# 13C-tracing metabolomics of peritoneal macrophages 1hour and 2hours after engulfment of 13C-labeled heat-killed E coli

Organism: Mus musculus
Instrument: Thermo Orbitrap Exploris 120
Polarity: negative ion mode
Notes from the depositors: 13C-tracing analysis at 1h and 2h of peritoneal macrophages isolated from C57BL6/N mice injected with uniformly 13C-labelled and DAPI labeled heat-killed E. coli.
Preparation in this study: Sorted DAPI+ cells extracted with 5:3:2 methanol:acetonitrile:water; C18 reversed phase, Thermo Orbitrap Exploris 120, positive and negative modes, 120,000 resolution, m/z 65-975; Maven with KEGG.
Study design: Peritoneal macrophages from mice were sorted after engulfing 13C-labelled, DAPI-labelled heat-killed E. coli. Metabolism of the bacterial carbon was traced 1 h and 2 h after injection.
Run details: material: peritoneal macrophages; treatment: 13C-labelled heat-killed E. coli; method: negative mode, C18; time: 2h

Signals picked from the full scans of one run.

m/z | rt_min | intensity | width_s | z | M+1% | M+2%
371.138 | 3.67 | 1.1e5 | 8 | - | - | -
570.466 | 3.67 | 8.9e4 | 4 | - | - | -
667.475 | 3.67 | 8.7e4 | 2 | - | - | -
539.390 | 3.67 | 8.6e4 | 4 | - | - | -
867.467 | 3.67 | 2.0e5 | 7 | - | - | -
197.077 | 3.67 | 9.7e4 | 3 | - | - | -
677.449 | 3.67 | 7.5e4 | 2 | - | - | -
214.859 | 3.67 | 6.2e4 | 2 | - | - | -
453.271 | 3.68 | 1.6e5 | 4 | - | - | -
525.201 | 3.68 | 1.2e5 | 4 | - | - | -
715.424 | 3.68 | 9.5e4 | 2 | - | - | -
365.240 | 3.68 | 9.1e4 | 6 | - | - | -
187.061 | 3.68 | 9.0e4 | 5 | - | - | -
900.505 | 3.68 | 1.1e5 | 7 | - | - | -
509.394 | 3.68 | 1.1e5 | 2 | - | - | -
185.075 | 3.68 | 9.0e4 | 2 | - | - | -
594.376 | 3.68 | 3.2e5 | 9 | - | - | -
866.464 | 3.68 | 3.0e5 | 10 | - | - | -
99.926 | 3.68 | 2.8e5 | 9 | - | - | -
726.545 | 3.68 | 2.0e5 | 5 | - | - | -
161.100 | 3.68 | 1.6e5 | 4 | - | - | -
336.966 | 3.68 | 1.0e5 | 2 | - | - | -
850.469 | 3.68 | 8.7e4 | 2 | - | - | -
118.933 | 3.69 | 4.3e5 | 7 | - | - | -
744.555 | 3.69 | 3.3e5 | 5 | - | - | -
772.529 | 3.69 | 2.7e5 | 7 | - | - | -
688.482 | 3.69 | 1.7e5 | 4 | - | - | -
178.067 | 3.69 | 9.9e4 | 2 | - | - | -
740.500 | 3.69 | 9.9e4 | 2 | - | - | -
147.019 | 3.69 | 9.1e4 | 4 | - | - | -
699.516 | 3.69 | 8.8e4 | 2 | - | - | -
128.035 | 3.69 | 3.9e5 | 4 | - | - | -
407.266 | 3.69 | 2.1e5 | 4 | - | - | -
724.987 | 3.69 | 2.0e5 | 2 | - | - | -
173.046 | 3.69 | 1.2e5 | 5 | - | - | -
389.331 | 3.69 | 1.2e5 | 3 | - | - | -
774.636 | 3.69 | 1.1e5 | 7 | - | - | -
367.250 | 3.69 | 7.6e4 | 2 | - | - | -
275.049 | 3.69 | 7.6e4 | 4 | - | - | -
819.552 | 3.70 | 3.7e5 | 9 | - | - | -
128.010 | 3.70 | 3.3e5 | 4 | - | - | -
420.154 | 3.70 | 1.7e5 | 3 | - | - | -
551.363 | 3.70 | 1.5e5 | 3 | - | - | -
703.595 | 3.70 | 1.3e5 | 5 | - | - | -
313.114 | 3.70 | 1.0e5 | 5 | - | - | -
641.573 | 3.70 | 1.0e5 | 2 | - | - | -
727.548 | 3.70 | 1.0e5 | 3 | - | - | -
365.164 | 3.70 | 4.2e5 | 5 | - | - | -
819.496 | 3.70 | 4.0e5 | 4 | 1 | 50 | -
87.009 | 3.70 | 2.7e5 | 5 | - | - | -
723.479 | 3.70 | 2.5e5 | 2 | 2 | 120 | -
736.487 | 3.70 | 2.2e5 | 3 | 2 | 71 | -
200.986 | 3.70 | 2.1e5 | 2 | - | - | -
132.954 | 3.70 | 2.0e5 | 3 | - | - | -
140.986 | 3.70 | 1.4e5 | 4 | - | - | -
674.471 | 3.70 | 1.1e5 | 2 | - | - | -
479.118 | 3.70 | 9.0e4 | 2 | - | - | -
680.973 | 3.70 | 8.7e4 | 2 | - | - | -
672.455 | 3.70 | 8.6e4 | 3 | - | - | -
685.463 | 3.71 | 5.3e5 | 2 | 2 | 94 | -
687.479 | 3.71 | 4.8e5 | 2 | 2 | 69 | -
774.545 | 3.71 | 4.1e5 | 3 | - | - | -
241.073 | 3.71 | 3.9e5 | 5 | - | - | -
389.326 | 3.71 | 3.1e5 | 3 | - | - | -
287.994 | 3.71 | 3.0e5 | 5 | - | - | -
94.981 | 3.71 | 2.7e5 | 3 | - | - | -
874.491 | 3.71 | 2.5e5 | 3 | 1 | 51 | -
256.236 | 3.71 | 2.3e5 | 14 | - | - | -
745.558 | 3.71 | 2.3e5 | 3 | - | - | -
796.545 | 3.71 | 2.1e5 | 5 | - | - | -
687.542 | 3.71 | 1.7e5 | 6 | - | - | -
778.597 | 3.71 | 1.7e5 | 2 | - | - | -
780.568 | 3.71 | 1.6e5 | 5 | - | - | -
850.491 | 3.71 | 1.6e5 | 4 | 1 | 62 | -
536.406 | 3.71 | 1.6e5 | 6 | - | - | -
418.344 | 3.71 | 1.3e5 | 2 | - | - | -
467.232 | 3.71 | 1.1e5 | 2 | - | - | -
465.307 | 3.71 | 1.1e5 | 4 | - | - | -
403.325 | 3.71 | 1.1e5 | 5 | - | - | -
765.527 | 3.71 | 1.0e5 | 5 | - | - | -
677.449 | 3.71 | 1.0e5 | 1 | - | - | -
83.394 | 3.71 | 9.6e4 | 6 | - | - | -
516.391 | 3.71 | 8.8e4 | 5 | - | - | -
275.059 | 3.71 | 8.6e4 | 3 | - | - | -
231.087 | 3.71 | 8.5e4 | 3 | - | - | -
243.124 | 3.71 | 6.7e4 | 3 | - | - | -
840.576 | 3.71 | 5.3e5 | 3 | 1 | 51 | -
847.647 | 3.71 | 5.3e5 | 5 | 1 | 48 | 28
724.529 | 3.71 | 5.1e5 | 5 | 1 | 45 | -
130.957 | 3.71 | 4.8e5 | 8 | - | - | -
812.545 | 3.71 | 4.6e5 | 2 | 1 | 52 | -
85.171 | 3.71 | 4.4e5 | 8 | - | - | -
866.592 | 3.71 | 3.9e5 | 2 | 1 | 64 | -
836.545 | 3.71 | 3.7e5 | 2 | 1 | 51 | -
844.608 | 3.71 | 3.7e5 | 2 | 1 | 45 | -
700.529 | 3.71 | 3.3e5 | 3 | 1 | 45 | -
75.009 | 3.71 | 3.1e5 | 2 | - | - | -
834.529 | 3.71 | 3.1e5 | 2 | 1 | 49 | -
172.958 | 3.71 | 3.1e5 | 2 | - | - | -
760.513 | 3.71 | 2.9e5 | 2 | 1 | 61 | -
